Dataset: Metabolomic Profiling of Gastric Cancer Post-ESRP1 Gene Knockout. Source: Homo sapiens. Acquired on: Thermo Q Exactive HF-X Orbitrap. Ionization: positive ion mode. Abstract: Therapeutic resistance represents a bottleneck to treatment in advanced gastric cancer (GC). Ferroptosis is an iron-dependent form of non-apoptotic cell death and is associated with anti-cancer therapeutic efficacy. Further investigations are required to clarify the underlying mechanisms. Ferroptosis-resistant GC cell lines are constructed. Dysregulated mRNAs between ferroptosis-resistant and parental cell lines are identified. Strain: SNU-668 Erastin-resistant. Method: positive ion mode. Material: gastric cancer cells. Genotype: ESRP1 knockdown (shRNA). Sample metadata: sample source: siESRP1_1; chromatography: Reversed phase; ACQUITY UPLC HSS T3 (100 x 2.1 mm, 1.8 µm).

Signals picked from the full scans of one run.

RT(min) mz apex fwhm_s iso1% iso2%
7.58 228.9887 2.6e6 5 - -
7.58 381.9030 2.2e6 4 - -
7.58 205.0583 1.3e7 5 - -
7.58 101.9773 7.9e6 6 - -
7.58 164.0318 7.6e6 5 - -
7.58 194.6528 6.3e6 7 - -
7.58 94.0419 6.1e6 3 - -
7.58 197.0787 4.7e6 5 - -
7.58 221.9416 4.6e6 5 - -
7.58 226.9914 4.5e6 5 - -
7.58 241.1227 4.5e6 6 - -
7.58 223.9388 4.0e6 4 - -
7.58 248.0197 3.5e6 5 - -
7.58 193.1476 2.8e6 7 - -
7.58 207.9258 2.7e6 2 - -
7.58 136.0010 2.6e6 3 - -
7.58 371.9337 2.4e6 5 - -
7.58 163.0114 2.1e6 4 - -
7.59 144.0052 7.5e6 3 - -
7.59 369.9370 6.2e6 4 - -
7.59 292.0084 4.8e6 5 - -
7.59 100.9811 4.7e6 5 - -
7.59 401.9990 4.0e6 6 - -
7.59 388.9678 3.9e6 5 - -
7.59 100.0503 3.5e6 10 - -
7.59 350.9059 2.9e6 6 - -
7.59 382.9682 2.9e6 3 - -
7.59 392.2817 2.8e6 7 - -
7.59 348.9085 2.6e6 3 - -
7.59 400.0021 2.3e6 4 - -
7.59 294.0057 2.3e6 5 - -
7.60 258.9810 1.2e7 4 - -
7.60 301.0361 1.0e7 4 26 -
7.60 172.1331 6.2e6 14 - -
7.60 173.1410 5.9e6 5 - -
7.60 151.0676 4.7e6 9 - -
7.60 234.9882 4.7e6 3 - -
7.60 186.0609 4.7e6 7 - -
7.60 176.0892 4.6e6 8 - -
7.60 201.1596 4.2e6 7 - -
7.60 367.9398 4.2e6 5 - -
7.60 82.5507 4.1e6 10 - -
7.60 167.0847 3.3e6 10 - -
7.60 352.2504 2.8e6 15 - -
7.60 377.9685 2.2e6 5 - -
7.60 156.0379 2.1e6 5 - -
7.60 112.0131 2.1e6 5 - -
7.60 183.0798 1.9e6 9 - -
7.61 231.9704 1.3e7 3 - -
7.61 213.9599 1.1e7 6 26 55
7.61 141.0562 8.3e6 10 - -
7.61 233.9677 8.1e6 3 - -
7.61 251.0012 7.5e6 2 - -
7.61 83.0478 6.1e6 7 - -
7.61 282.0053 5.8e6 7 - -
7.61 297.0427 5.8e6 5 - -
7.61 232.9912 5.4e6 6 - -
7.61 112.5660 4.7e6 7 - -
7.61 403.8964 4.6e6 5 - -
7.61 349.9735 4.3e6 3 - -
7.61 232.9714 3.9e6 4 - -
7.61 172.9341 3.8e6 7 - -
7.61 165.0508 3.5e6 10 - -
7.61 203.1489 1.9e6 4 - -
7.61 92.0530 1.1e7 6 - -
7.61 140.0248 1.0e7 6 - -
7.61 225.1444 7.1e6 7 - -
7.61 249.1542 7.1e6 8 - -
7.61 217.1155 6.5e6 7 - -
7.61 351.9709 6.0e6 2 - -
7.61 104.0494 4.9e6 8 - -
7.61 424.9251 4.6e6 2 - -
7.61 92.0431 4.5e6 6 - -
7.61 181.0307 3.8e6 5 - -
7.61 175.0687 3.1e6 3 - -
7.61 320.0670 2.8e6 6 - -
7.61 317.9556 2.6e6 4 - -
7.61 200.0822 2.3e6 6 - -
7.62 301.9422 1.1e7 4 - -
7.62 99.0294 9.2e6 6 - -
7.62 245.0170 8.3e6 4 - -
7.62 158.0660 7.3e6 7 - -
7.62 415.9224 7.2e6 4 - -
7.62 200.9728 6.9e6 5 - -
7.62 157.0708 6.8e6 5 - -
7.62 166.0643 6.5e6 9 - -
7.62 182.1025 5.8e6 10 - -
7.62 414.9262 5.7e6 3 - -
7.62 228.0564 5.3e6 6 - -
7.62 318.9760 5.0e6 5 - -
7.62 320.9733 4.6e6 2 - -
7.62 151.5356 3.6e6 5 - -
7.62 462.2182 2.1e6 4 - -
7.63 102.5530 1.3e7 9 - -
7.63 130.0168 1.3e7 16 - -
7.63 423.9538 1.3e7 3 - -
7.63 309.9738 1.2e7 4 - -
7.63 288.0407 9.5e6 4 - -
7.63 160.5506 9.2e6 6 23 -
7.63 425.9516 9.2e6 3 - -
7.63 71.0296 8.8e6 6 - -
7.63 329.0047 8.8e6 3 - -
7.63 97.0012 8.7e6 6 - -
7.63 244.0206 8.1e6 5 - -
7.63 424.9548 7.7e6 4 - -
7.63 311.9712 7.7e6 4 - -
7.63 221.1595 7.4e6 8 - -
7.63 442.9850 7.3e6 3 - -
7.63 114.5585 6.5e6 5 - -
7.63 300.9460 6.3e6 4 - -
7.63 432.9559 6.2e6 4 44 67
7.63 310.9749 6.2e6 4 - -
7.63 269.0101 6.0e6 3 - -
7.63 130.5220 6.0e6 4 - -
7.63 244.1753 5.2e6 8 - -
7.63 209.0256 4.9e6 5 - -
7.63 405.8939 4.8e6 6 - -
7.63 444.9832 4.5e6 4 - -
7.63 398.0259 4.1e6 3 - -
7.63 331.0021 3.8e6 5 - -
7.63 163.0997 3.7e6 8 - -
7.63 113.1074 3.6e6 5 - -
7.63 377.1929 3.6e6 5 - -
7.63 186.1156 3.2e6 7 - -
7.63 198.0609 3.1e6 5 - -
7.63 488.8769 2.7e6 2 - -
7.63 220.9808 2.5e6 6 - -
7.64 299.9450 1.4e7 5 - -
7.64 190.0976 1.4e7 6 - -
7.64 184.0982 1.1e7 9 - -
7.64 256.0510 9.7e6 6 27 -
7.64 181.0819 9.5e6 9 - -
7.64 140.5259 8.7e6 4 - -
7.64 237.0202 8.5e6 5 - -
7.64 101.0450 8.2e6 6 - -
7.64 413.9250 7.8e6 4 - -
7.64 179.0538 7.7e6 8 - -
7.64 190.0741 7.6e6 5 - -
7.64 187.0813 7.4e6 7 - -
7.64 92.5415 6.8e6 6 - -
7.64 207.1074 6.8e6 6 - -
7.64 113.0762 6.2e6 5 - -
7.64 149.0426 5.7e6 5 - -
7.64 268.9477 5.2e6 3 - -
7.64 125.5299 5.1e6 3 - -
7.64 443.9860 5.0e6 3 - -
7.64 179.1126 4.8e6 6 - -
7.64 351.2557 4.6e6 12 - -
7.64 240.9526 4.6e6 3 - -
7.64 330.0061 4.5e6 3 - -
7.64 337.9688 4.2e6 3 - -
7.64 417.9204 3.7e6 2 - -
7.64 75.0328 3.6e6 9 - -
7.64 73.0285 3.5e6 6 - -
7.64 416.9238 3.5e6 5 - -
7.64 395.9591 3.5e6 3 - -
7.64 387.9969 3.3e6 4 - -
7.64 239.0175 2.9e6 4 - -
7.64 93.0517 2.9e6 6 - -
7.64 435.2344 2.9e6 5 - -
7.64 124.0374 2.7e6 6 - -
7.64 378.9948 2.5e6 3 - -
7.64 91.0144 2.5e6 4 - -
7.64 185.0657 2.4e6 6 - -
7.64 269.9478 2.3e6 2 - -
7.64 91.0451 1.1e7 8 - -
7.64 218.9832 8.2e6 5 - -
7.64 94.0419 8.2e6 7 - -
7.64 139.0280 7.1e6 8 - -
7.64 115.0116 4.8e6 11 - -
7.64 149.0477 4.7e6 8 - -
7.64 200.0616 4.2e6 4 - -
7.64 184.0817 4.1e6 9 - -
7.64 89.5453 3.7e6 11 - -
7.64 361.9997 3.3e6 4 - -
7.64 161.5494 3.1e6 3 - -
7.64 177.0970 2.7e6 7 - -
7.64 219.9843 2.4e6 8 - -
7.64 270.9451 2.1e6 4 - -
7.64 226.0919 1.9e6 4 - -
7.65 84.0380 9.1e6 6 - -
7.65 119.0554 6.0e6 11 - -
7.65 117.0398 5.7e6 10 - -
7.65 162.0793 5.4e6 7 - -
7.65 219.1438 5.4e6 9 - -
7.65 165.0674 5.3e6 8 - -
7.65 95.5427 4.7e6 6 - -
7.65 360.0024 3.8e6 6 - -
7.65 126.0411 3.3e6 5 - -
7.65 228.1078 2.3e6 3 - -
7.66 104.0626 1.1e7 4 - -
7.66 348.2376 7.8e6 12 31 -
7.66 186.9808 5.2e6 4 - -
7.66 170.0594 4.4e6 6 - -
7.66 176.9527 3.2e6 4 - -
7.66 90.5074 3.1e6 5 - -
7.66 252.9986 2.6e6 5 - -
7.66 100.5102 1.9e6 6 - -
7.66 151.0215 1.8e6 3 - -
7.67 140.9956 3.9e6 4 - -
7.67 141.9833 3.7e6 5 - -
7.67 203.1696 2.0e6 6 - -
7.67 160.0176 1.7e6 6 - -
7.67 184.9853 9.1e6 5 - -
7.67 139.9877 8.4e6 6 - -
7.67 112.0181 6.8e6 6 - -
7.67 174.9566 5.6e6 5 - -
7.67 99.5125 4.8e6 3 - -
7.67 111.5495 3.4e6 9 - -
7.67 105.0612 3.4e6 8 - -
7.67 215.9829 2.7e6 2 - -
7.67 289.9947 2.5e6 5 - -
7.67 339.2370 1.9e6 5 - -
7.67 141.0095 1.9e6 6 - -
7.67 258.9883 1.6e6 6 - -
7.67 103.0533 1.4e6 6 - -
7.68 186.0435 9.1e6 11 - -
7.68 181.0649 2.6e6 5 - -
7.68 300.0233 2.5e6 7 - -
7.68 147.5159 1.9e6 3 - -
7.68 245.1355 1.7e6 5 - -
7.68 280.9926 1.7e6 6 - -
7.69 145.0170 3.0e6 9 - -
7.69 186.0274 2.1e6 4 - -
7.69 209.0516 1.9e6 6 - -
7.69 271.9764 1.7e6 10 - -
7.69 84.0950 1.6e6 2 - -
7.69 161.0411 1.5e6 4 - -
7.69 246.0225 1.3e6 6 - -
7.70 139.0178 3.1e6 6 - -
7.70 287.0136 2.1e6 6 - -
7.70 163.0350 1.7e6 5 - -
7.70 125.5298 1.4e6 7 - -
7.70 192.0941 1.3e6 5 - -
7.70 175.0688 1.3e6 6 - -
7.71 102.0341 1.4e7 9 - -
7.71 158.0487 3.1e6 6 - -
7.71 164.0318 1.9e6 7 - -
7.71 125.9862 1.4e7 11 - -
7.71 81.5210 8.2e6 14 - -
7.71 97.9916 3.6e6 13 - -
7.71 247.9556 2.5e6 5 - -
7.71 100.0416 2.2e6 6 - -
7.71 281.1952 1.3e6 4 - -
7.72 111.0393 3.3e6 8 - -
7.72 257.2661 1.7e6 2 - -
7.72 172.6347 1.3e6 2 - -
7.73 281.2662 2.1e6 7 - -
7.73 273.9737 1.8e6 6 - -
7.73 427.3768 1.6e6 9 - -
7.73 85.0782 1.3e6 3 - -
7.74 82.5404 2.5e6 3 - -
7.74 204.0620 2.1e6 2 - -
7.74 284.2852 1.3e6 8 - -
7.75 74.0340 6.7e6 9 - -
7.75 151.0249 9.0e5 7 - -
7.76 293.0045 1.0e6 5 - -
7.78 82.5389 3.3e6 3 - -
7.78 221.9416 1.0e6 5 - -
7.78 84.0777 1.7e6 6 - -
7.79 162.1027 8.8e5 5 - -
7.81 142.0097 1.0e6 7 - -
7.81 151.0699 1.8e6 7 - -
7.81 151.0024 1.4e6 7 - -
7.81 177.0969 7.9e5 2 - -
7.82 104.0616 5.6e6 6 - -
7.83 252.0021 1.0e6 4 - -
7.84 258.0472 9.2e5 7 - -
7.84 151.5357 7.8e5 4 - -
7.84 71.5300 7.8e5 4 - -
7.85 114.0734 6.0e6 9 - -
7.85 104.0613 4.3e6 5 - -
7.86 94.0491 1.9e6 5 - -
7.88 123.0430 9.7e5 6 - -
7.90 83.5395 1.7e6 7 - -
7.91 94.0493 1.2e6 5 - -
7.92 84.0962 1.5e6 3 - -
7.95 114.0914 9.3e6 18 - -
